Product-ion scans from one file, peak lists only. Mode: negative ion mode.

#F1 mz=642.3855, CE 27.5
m/e: 61.9883
Relative intensity: 999

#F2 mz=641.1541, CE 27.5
m/e: 99.9258 116.9286 117.9286
Relative intensity: 92 999 38

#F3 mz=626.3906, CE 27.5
m/e: 61.9883
Relative intensity: 999

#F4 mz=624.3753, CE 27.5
m/e: 61.9883
Relative intensity: 999

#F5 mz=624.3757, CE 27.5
m/e: 61.9883
Relative intensity: 999

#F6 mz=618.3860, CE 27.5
m/e: 61.9883 78.9592 152.9956 255.2331
Relative intensity: 999 72 52 65

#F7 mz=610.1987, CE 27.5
m/e: 61.9883 300.0281 301.0316
Relative intensity: 999 34 49

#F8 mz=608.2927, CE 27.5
m/e: 61.9883
Relative intensity: 999

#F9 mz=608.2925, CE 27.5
m/e: 61.9883
Relative intensity: 999

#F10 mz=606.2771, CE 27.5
m/e: 61.9883
Relative intensity: 999

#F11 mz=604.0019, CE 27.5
m/e: 59.0138 61.9883 159.0150 160.0164 161.0120 161.9896 174.9926 176.9809 201.0256 203.9997 217.0029 219.9775 302.0268 303.0248 303.9991 317.0043 318.0060 318.9999 319.9756 361.9876 461.9922 544.0064
Relative intensity: 369 999 138 69 82 88 53 106 38 40 156 183 48 84 156 45 46 51 99 49 36 116

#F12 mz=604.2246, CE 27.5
m/e: 123.0088 125.0243 151.0034 169.0140 541.2294 542.2332
Relative intensity: 82 107 59 143 999 103

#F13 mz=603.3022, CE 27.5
m/e: 60.9930 88.0040 88.9881 89.0245
Relative intensity: 110 95 477 999

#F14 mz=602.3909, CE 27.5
m/e: 61.9883
Relative intensity: 999

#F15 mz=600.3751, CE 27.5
m/e: 61.9883 69.2519 87.7792 109.9425 154.3110 161.2345 248.6530
Relative intensity: 999 315 38 36 36 40 47

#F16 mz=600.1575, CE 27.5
m/e: 61.9883
Relative intensity: 999

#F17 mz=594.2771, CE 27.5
m/e: 61.9883
Relative intensity: 999

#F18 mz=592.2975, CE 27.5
m/e: 61.9883
Relative intensity: 999

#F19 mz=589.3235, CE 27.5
m/e: 75.0088
Relative intensity: 999

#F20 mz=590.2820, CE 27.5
m/e: 61.9883
Relative intensity: 999

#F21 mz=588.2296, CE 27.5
m/e: 61.9883 123.0089 125.0246 139.0040 151.0038 169.0143 525.2340 526.2344
Relative intensity: 56 93 100 42 77 136 999 102

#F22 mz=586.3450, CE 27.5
m/e: 61.9883
Relative intensity: 999

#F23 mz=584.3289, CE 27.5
m/e: 61.9883
Relative intensity: 999

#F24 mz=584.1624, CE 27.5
m/e: 61.9883
Relative intensity: 999

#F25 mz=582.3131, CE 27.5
m/e: 61.9883
Relative intensity: 999

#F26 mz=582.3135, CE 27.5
m/e: 61.9883
Relative intensity: 999

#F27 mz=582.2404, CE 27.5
m/e: 61.9883
Relative intensity: 999

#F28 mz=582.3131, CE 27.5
m/e: 61.9883
Relative intensity: 999

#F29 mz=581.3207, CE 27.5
m/e: 61.9883
Relative intensity: 999

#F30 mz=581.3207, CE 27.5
m/e: 61.9883
Relative intensity: 999

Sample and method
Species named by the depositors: Toxicodendron succedaneum
Mass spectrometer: Q Exactive
Dataset: Reference metabolome of Toxicodendron succedaneum, several tissues, redundant spectra removed
